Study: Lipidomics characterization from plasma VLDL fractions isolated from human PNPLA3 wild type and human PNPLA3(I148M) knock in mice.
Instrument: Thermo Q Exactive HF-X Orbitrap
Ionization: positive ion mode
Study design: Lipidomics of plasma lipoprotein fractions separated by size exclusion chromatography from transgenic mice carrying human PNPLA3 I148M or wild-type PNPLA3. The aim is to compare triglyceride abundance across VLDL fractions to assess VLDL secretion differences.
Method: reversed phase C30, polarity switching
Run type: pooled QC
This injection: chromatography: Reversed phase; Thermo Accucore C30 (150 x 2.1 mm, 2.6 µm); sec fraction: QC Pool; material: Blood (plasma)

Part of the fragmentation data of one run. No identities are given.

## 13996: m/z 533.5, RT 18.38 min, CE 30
{53.4   16, 53.8   17, 63.0   21, 65.4   15, 65.4   18, 66.8   16, 67.2   16, 68.1   21, 71.0   20, 71.0   18, 74.0   18, 74.9   19, 77.2   18, 77.2   19, 80.7   21, 85.7   19, 98.2   17, 111.1   17, 137.1   20, 221.6   100, 301.5   26, 400.4   19}

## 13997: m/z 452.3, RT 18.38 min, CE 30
{61.1   20, 61.6   19, 66.1   22, 66.2   19, 70.5   18, 71.8   19, 80.4   17, 121.6   18, 172.2   19, 172.2   19, 172.4   21, 180.9   19, 184.7   17, 208.6   19, 221.6   100, 221.6   22, 243.9   19, 244.3   19, 257.1   19, 257.8   20, 258.2   20, 284.7   19, 301.5   25, 318.9   19, 324.9   18, 327.8   22, 339.2   23, 356.6   21}

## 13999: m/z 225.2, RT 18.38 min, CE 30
{56.4   79, 62.9   75, 62.9   82, 65.4   90, 65.4   74, 65.5   80, 66.9   81, 68.1   94, 68.1   95, 68.2   76, 71.0   91, 71.0   93, 71.7   77, 74.1   97, 77.4   91, 78.4   88, 80.8   90, 87.8   82, 92.7   75, 93.0   73, 114.9   72, 131.3   100, 168.0   78, 185.0   92, 207.4   93}

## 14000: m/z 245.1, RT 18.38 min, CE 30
{50.2   20, 50.7   20, 51.2   21, 65.5   19, 65.5   22, 68.1   20, 68.2   31, 68.6   21, 71.1   24, 74.0   19, 74.6   20, 94.3   20, 97.5   20, 112.4   20, 121.9   23, 122.4   23, 144.4   22, 174.6   22, 221.7   100, 235.2   20}

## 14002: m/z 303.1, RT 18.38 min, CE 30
{52.9   47, 53.8   46, 56.2   52, 58.9   59, 60.7   45, 65.4   51, 92.7   55, 97.2   51, 101.6   51, 103.6   54, 127.2   51, 127.7   62, 128.8   59, 170.0   55, 214.8   48, 215.8   55, 216.4   52, 274.7   59, 275.4   62, 301.5   100, 301.5   93}

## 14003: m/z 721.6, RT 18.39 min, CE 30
{56.4   53, 56.6   57, 57.3   51, 58.8   51, 59.2   56, 61.0   63, 65.9   56, 66.0   59, 72.2   64, 119.8   58, 121.8   52, 125.8   54, 154.6   61, 163.3   60, 166.0   53, 221.2   59, 243.8   70, 271.0   78, 298.8   62, 301.5   96, 301.5   100, 308.1   51, 367.4   63, 519.9   86}

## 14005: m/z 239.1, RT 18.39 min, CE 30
{50.9   62, 54.8   63, 60.6   58, 63.0   81, 63.0   64, 65.5   93, 65.6   63, 68.2   67, 68.2   67, 68.2   100, 68.5   65, 71.0   59, 71.0   68, 74.7   74, 77.4   64, 79.9   59, 81.0   58, 85.0   59, 102.2   68, 130.6   83, 140.6   60, 152.6   73, 155.0   59, 156.3   73, 226.4   78}

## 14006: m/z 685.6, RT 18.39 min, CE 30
{56.4   35, 57.0   34, 60.6   34, 68.1   42, 68.2   34, 73.4   33, 74.2   34, 97.3   41, 134.7   37, 138.9   33, 144.8   32, 150.6   34, 156.3   35, 160.3   34, 177.1   32, 194.3   33, 218.8   36, 219.7   38, 223.0   100, 223.0   84, 248.0   35, 254.1   33, 265.9   36, 301.5   48, 419.4   36, 511.3   41, 554.2   35, 597.8   37}

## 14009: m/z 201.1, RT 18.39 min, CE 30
{51.6   73, 61.0   89, 61.0   76, 63.4   94, 63.4   100, 66.0   84, 66.0   76, 68.8   76, 68.8   71, 71.7   97, 74.4   72, 78.1   74, 83.0   74, 85.2   80, 87.0   79, 93.6   86, 109.9   77, 143.2   89, 156.7   81, 170.8   91, 171.3   86, 177.2   81, 180.6   80, 184.1   81}

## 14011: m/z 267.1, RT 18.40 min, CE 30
{51.0   20, 51.3   20, 53.4   21, 54.4   24, 57.0   21, 58.6   23, 62.9   20, 63.1   25, 65.4   21, 65.6   20, 68.2   24, 75.5   22, 76.3   21, 77.9   21, 91.1   25, 99.0   21, 101.7   20, 130.0   20, 161.3   25, 203.0   22, 207.2   22, 222.7   100}

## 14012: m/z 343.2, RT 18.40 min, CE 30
{51.7   31, 60.4   33, 62.8   33, 65.3   35, 65.4   30, 65.4   34, 65.4   31, 68.1   44, 68.1   38, 74.0   37, 77.3   38, 77.3   47, 95.8   37, 97.0   31, 174.1   35, 198.9   35, 294.1   41, 301.5   100, 312.0   34, 325.0   36}

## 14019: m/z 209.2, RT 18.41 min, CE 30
{60.2   68, 62.1   66, 62.7   73, 62.9   80, 65.4   71, 68.1   82, 68.2   100, 71.0   82, 88.7   75, 92.2   77, 122.1   74, 123.1   81, 141.7   73, 168.3   72, 194.0   76}

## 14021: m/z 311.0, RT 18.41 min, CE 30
{55.0   43, 58.7   48, 58.7   42, 63.4   50, 71.7   51, 83.8   51, 85.3   52, 86.5   52, 86.8   41, 88.3   45, 98.9   47, 100.7   48, 151.6   49, 204.4   55, 205.9   53, 213.0   50, 219.1   53, 223.1   100, 223.1   73, 243.8   50, 273.3   55, 287.5   60, 295.0   54}

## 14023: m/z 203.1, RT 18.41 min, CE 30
{53.0   80, 57.6   82, 63.0   93, 65.4   77, 71.1   98, 74.0   94, 74.2   100, 101.6   77, 115.2   93, 144.2   86, 151.4   84, 193.9   98}

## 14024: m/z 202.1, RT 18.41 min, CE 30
{54.4   79, 59.0   82, 59.2   73, 65.4   78, 67.6   77, 68.2   85, 77.4   87, 84.2   83, 84.6   100, 92.3   74, 106.2   83, 150.5   76, 168.2   91}

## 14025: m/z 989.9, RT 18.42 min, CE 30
{71.2   23, 77.4   29, 79.4   28, 80.8   26, 81.8   25, 83.4   24, 84.5   23, 90.0   25, 93.9   27, 97.4   24, 112.7   25, 116.4   24, 154.0   28, 167.0   23, 259.7   27, 261.7   24, 275.9   26, 291.9   27, 301.5   100, 304.7   28, 378.7   27, 395.2   26, 459.1   24, 523.3   29, 601.8   26, 653.9   24, 663.5   26, 699.8   26}

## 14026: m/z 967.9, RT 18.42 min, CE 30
{68.2   25, 70.2   21, 71.0   23, 71.0   26, 77.3   19, 77.4   20, 80.8   19, 108.5   21, 110.4   21, 124.0   19, 130.3   23, 159.5   20, 178.8   21, 220.9   100, 220.9   66, 301.5   37, 636.8   22, 833.8   21}

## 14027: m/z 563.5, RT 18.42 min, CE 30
{66.0   13, 66.0   13, 66.1   17, 68.7   15, 68.8   13, 71.6   13, 71.6   13, 74.8   15, 74.8   14, 81.0   13, 81.5   14, 94.7   16, 106.2   14, 127.6   15, 173.2   13, 220.9   19, 220.9   100, 258.1   15, 296.9   16, 301.5   36, 384.6   16, 403.0   15}

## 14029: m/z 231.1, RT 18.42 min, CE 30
{52.0   48, 54.5   42, 60.2   42, 61.0   42, 65.5   46, 68.2   52, 80.9   48, 81.4   50, 84.5   49, 113.0   44, 114.5   47, 123.9   47, 146.0   43, 150.3   46, 169.8   45, 172.5   49, 191.0   54, 192.0   48, 224.9   100, 227.5   54}

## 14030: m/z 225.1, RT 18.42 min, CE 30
{51.4   28, 54.3   26, 57.4   24, 60.1   24, 60.5   32, 62.9   26, 65.5   31, 65.5   24, 65.5   29, 68.1   28, 68.2   30, 68.2   25, 71.1   28, 72.3   25, 79.6   25, 88.6   32, 108.0   27, 116.9   30, 146.1   28, 146.7   25, 221.9   100, 222.0   56}

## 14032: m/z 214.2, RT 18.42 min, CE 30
{50.7   70, 51.6   69, 62.8   70, 64.1   72, 64.4   90, 65.3   78, 65.3   80, 65.3   100, 65.4   64, 68.0   76, 68.1   84, 74.1   74, 90.3   70, 93.7   69, 95.7   69, 102.1   90, 126.2   76, 141.9   80, 153.5   79}

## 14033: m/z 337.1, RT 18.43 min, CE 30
{53.8   28, 63.5   29, 63.5   26, 70.6   27, 74.7   26, 81.6   27, 84.1   25, 104.2   29, 115.9   28, 126.2   30, 132.2   27, 134.1   26, 157.4   30, 186.4   30, 191.4   26, 193.4   31, 222.8   100, 225.1   36, 243.8   26, 250.7   28, 255.3   32, 260.3   28, 269.7   27, 289.6   26}

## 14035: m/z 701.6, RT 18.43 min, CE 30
{52.5   27, 54.3   30, 54.9   32, 56.8   31, 57.0   31, 57.4   32, 62.6   34, 65.2   35, 67.9   30, 72.0   32, 82.6   32, 84.1   41, 88.4   30, 115.3   36, 117.0   30, 223.8   100, 302.8   32, 460.0   35, 563.3   33}

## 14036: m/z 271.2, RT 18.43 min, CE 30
{50.2   24, 52.5   23, 62.6   26, 65.1   27, 79.9   28, 81.7   28, 92.4   27, 92.9   26, 102.1   29, 106.9   24, 121.7   32, 129.5   25, 131.8   27, 179.6   26, 222.9   100, 271.4   26}

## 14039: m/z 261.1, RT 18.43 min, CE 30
{54.3   25, 55.6   31, 57.3   28, 63.2   27, 63.3   31, 65.8   32, 65.9   33, 68.5   36, 68.5   27, 68.5   25, 71.4   31, 71.4   28, 77.6   29, 87.4   27, 89.0   30, 90.1   32, 96.7   27, 146.0   28, 175.0   31, 224.0   100}

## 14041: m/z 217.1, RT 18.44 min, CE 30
{58.2   80, 65.3   76, 65.5   72, 65.5   85, 68.2   100, 77.2   82, 77.4   87, 83.8   87, 84.6   79, 88.3   91, 93.5   85, 102.1   97, 106.4   76, 121.6   89, 135.3   92, 210.2   90, 213.1   88}

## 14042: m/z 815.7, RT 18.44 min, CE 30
{65.5   24, 68.2   24, 68.2   31, 71.0   33, 80.8   25, 93.3   23, 95.4   21, 97.4   23, 115.2   21, 123.0   25, 136.9   24, 201.0   22, 202.8   30, 274.1   30, 290.3   20, 301.5   100, 472.2   24, 545.9   22, 552.3   24, 556.6   24, 573.6   27, 731.1   34}

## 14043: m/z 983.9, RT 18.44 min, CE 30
{68.1   44, 68.1   50, 71.0   48, 75.9   48, 77.3   53, 77.3   49, 80.5   48, 84.5   56, 94.0   42, 100.2   43, 117.7   52, 151.3   45, 224.8   100, 258.2   46, 391.6   49, 631.8   53, 683.9   44, 729.8   42}

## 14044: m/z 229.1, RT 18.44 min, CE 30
{53.2   30, 58.8   28, 60.5   31, 65.4   43, 68.1   35, 68.2   32, 69.2   30, 71.0   33, 87.3   36, 97.1   35, 99.8   31, 102.4   35, 136.7   35, 138.1   28, 144.4   33, 149.8   33, 168.3   28, 224.2   100}

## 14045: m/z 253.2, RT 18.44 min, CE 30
{52.2   37, 57.0   44, 63.4   37, 63.4   39, 65.9   37, 66.0   38, 67.0   36, 68.4   33, 71.6   46, 101.0   42, 157.6   40, 219.2   36, 224.2   44, 224.2   100, 239.5   38}

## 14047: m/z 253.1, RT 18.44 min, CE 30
{51.4   65, 52.7   79, 53.7   60, 60.5   70, 63.0   70, 63.0   61, 65.4   84, 65.4   75, 65.5   100, 68.1   80, 68.2   73, 74.3   67, 77.4   73, 82.7   69, 84.6   81, 110.6   71, 124.0   88, 182.0   67, 205.8   76}

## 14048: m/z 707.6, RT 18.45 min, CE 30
{63.0   27, 63.0   39, 66.6   26, 68.1   28, 68.2   25, 74.0   30, 77.3   21, 97.8   22, 106.5   22, 111.7   22, 112.2   22, 122.4   23, 128.5   26, 144.3   24, 155.6   25, 167.9   24, 185.0   23, 185.3   25, 222.6   100, 255.4   27, 294.7   25, 301.5   31, 378.3   29, 667.6   27}

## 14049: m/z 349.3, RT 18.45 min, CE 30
{58.3   38, 58.3   50, 58.6   43, 59.4   42, 60.4   45, 60.5   52, 62.9   43, 63.4   53, 65.4   45, 66.0   44, 68.1   49, 71.0   46, 74.4   44, 82.8   57, 85.8   39, 109.1   42, 112.6   44, 179.3   48, 224.3   100, 244.1   47, 274.9   43}

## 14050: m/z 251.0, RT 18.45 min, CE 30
{54.8   39, 62.8   39, 65.3   49, 65.4   39, 68.1   58, 70.9   64, 81.5   40, 102.1   49, 102.7   40, 139.3   40, 218.0   49, 225.2   100}

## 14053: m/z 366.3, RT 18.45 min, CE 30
{52.6   45, 58.2   47, 62.9   50, 62.9   46, 63.3   47, 65.4   59, 66.1   48, 68.1   46, 71.0   51, 76.2   49, 84.5   47, 102.8   47, 103.7   47, 107.1   44, 107.6   41, 131.7   49, 155.5   54, 180.2   46, 220.7   44, 225.3   100, 226.0   52, 258.3   58, 261.3   46, 283.5   46}

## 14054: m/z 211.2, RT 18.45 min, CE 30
{55.0   78, 55.1   73, 56.7   72, 57.1   71, 57.6   63, 62.9   68, 62.9   71, 65.4   83, 68.1   84, 68.2   70, 68.2   88, 68.8   77, 71.0   100, 71.0   79, 74.1   89, 77.3   95, 77.3   81, 77.4   91, 78.0   82, 90.2   71, 112.0   76, 117.6   68, 165.2   76, 181.7   85}

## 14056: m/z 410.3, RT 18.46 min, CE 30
{52.3   24, 52.9   25, 63.7   24, 65.3   24, 65.3   25, 65.5   23, 71.0   26, 74.1   25, 77.1   27, 88.1   25, 92.8   24, 98.2   25, 102.2   29, 126.6   24, 159.5   24, 160.8   23, 200.8   27, 215.6   25, 220.1   24, 262.3   23, 301.5   100, 326.6   24}

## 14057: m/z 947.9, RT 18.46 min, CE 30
{66.0   54, 66.1   44, 68.7   54, 73.8   45, 77.4   52, 77.9   54, 81.9   54, 102.1   56, 150.5   64, 154.1   58, 178.5   45, 189.2   53, 212.4   53, 246.3   46, 257.3   56, 301.5   100, 301.5   77, 350.3   45, 449.7   55, 485.8   49, 586.7   50, 598.4   53}

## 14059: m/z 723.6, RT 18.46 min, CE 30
{51.1   30, 53.9   29, 62.9   34, 62.9   32, 62.9   32, 65.5   31, 65.5   33, 68.1   37, 75.1   30, 77.3   32, 91.1   37, 98.0   31, 100.2   29, 102.9   30, 107.6   35, 121.1   31, 125.2   30, 130.9   29, 134.2   35, 215.6   31, 223.2   100, 278.3   36, 333.9   34, 342.6   35, 372.1   37, 424.9   36, 445.7   36, 524.1   34}

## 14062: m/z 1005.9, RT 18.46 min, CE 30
{75.7   23, 76.6   20, 77.4   30, 102.3   23, 102.6   20, 135.4   22, 185.8   21, 220.5   22, 224.6   24, 301.5   100, 325.9   27, 329.2   23, 357.6   22, 374.0   22, 398.3   21}

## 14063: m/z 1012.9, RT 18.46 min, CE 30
{73.5   21, 79.4   26, 88.8   24, 98.2   23, 116.5   25, 117.2   22, 123.2   21, 205.4   20, 220.9   28, 236.7   21, 301.5   100, 364.3   21, 558.6   21, 612.8   22, 641.2   26, 720.4   24, 775.7   24, 808.9   26}

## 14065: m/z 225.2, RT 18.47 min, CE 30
{56.8   13, 58.9   11, 60.9   10, 63.1   12, 65.5   11, 65.6   13, 65.6   12, 65.6   14, 65.6   13, 65.7   11, 68.3   11, 68.3   11, 68.3   12, 68.3   14, 71.1   11, 71.1   13, 84.9   14, 100.7   11, 105.3   13, 119.3   14, 171.6   12, 201.1   11, 220.8   100}

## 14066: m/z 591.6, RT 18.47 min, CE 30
{62.6   36, 63.0   30, 65.4   33, 65.4   42, 66.8   35, 74.0   30, 92.7   42, 95.9   34, 96.4   34, 104.9   35, 108.5   33, 110.1   44, 140.7   33, 176.4   37, 217.3   35, 224.6   100, 301.5   48, 328.3   35, 516.5   37, 585.1   38}

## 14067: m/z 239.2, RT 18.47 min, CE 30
{50.5   86, 52.7   81, 53.6   78, 54.3   79, 56.4   85, 58.3   72, 68.2   99, 73.7   84, 74.3   86, 77.5   89, 80.5   100, 81.0   77, 83.6   87, 95.9   77, 103.7   80, 107.7   85, 192.1   87}

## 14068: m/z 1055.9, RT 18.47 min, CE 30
{77.2   33, 80.7   39, 81.1   39, 81.7   39, 88.3   33, 88.4   37, 95.2   32, 102.1   34, 108.7   37, 114.2   34, 115.8   38, 124.9   30, 136.5   31, 154.4   32, 154.7   36, 224.7   100, 254.4   38, 301.5   44, 472.8   40, 474.1   43, 483.5   36, 505.9   40, 734.0   38}

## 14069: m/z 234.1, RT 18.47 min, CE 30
{52.1   37, 52.4   30, 55.0   36, 56.6   35, 68.7   33, 68.8   29, 71.6   36, 72.5   36, 84.0   37, 85.2   33, 85.3   43, 91.1   38, 110.8   32, 111.8   37, 139.9   35, 153.0   40, 224.7   44, 224.7   100}

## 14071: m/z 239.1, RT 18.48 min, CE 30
{54.1   46, 54.4   53, 55.8   49, 60.4   48, 60.5   51, 64.3   50, 65.4   59, 68.0   58, 68.2   60, 71.0   66, 77.3   57, 84.5   53, 107.0   54, 128.4   56, 130.1   63, 136.6   54, 176.0   54, 190.3   51, 191.6   50, 206.7   49, 224.4   100, 224.4   89}

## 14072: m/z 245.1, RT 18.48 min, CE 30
{51.4   22, 60.6   24, 87.3   22, 106.0   24, 108.9   23, 131.8   25, 132.9   26, 221.7   61, 221.7   100}

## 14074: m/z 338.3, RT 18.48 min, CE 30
{52.0   38, 58.2   39, 60.3   45, 62.7   52, 67.5   44, 71.0   53, 73.8   42, 80.7   38, 84.2   47, 87.5   44, 87.8   38, 119.0   39, 206.7   52, 223.3   91, 223.3   100, 232.2   42, 263.0   47, 327.3   45, 335.2   44}

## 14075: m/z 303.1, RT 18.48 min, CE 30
{56.5   33, 57.9   34, 57.9   33, 58.8   36, 63.4   46, 63.5   34, 66.0   45, 68.7   53, 68.7   37, 74.6   34, 74.7   36, 75.0   32, 103.8   36, 105.0   31, 109.2   35, 131.8   35, 163.6   33, 183.5   35, 199.7   33, 223.2   48, 223.3   100, 233.9   36, 240.4   34, 301.5   55}

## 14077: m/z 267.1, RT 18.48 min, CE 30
{61.5   84, 67.0   93, 73.7   81, 74.0   95, 74.6   100, 77.7   85, 78.1   78, 79.4   77, 92.6   82, 124.4   89, 150.8   88, 189.6   81, 260.6   80}
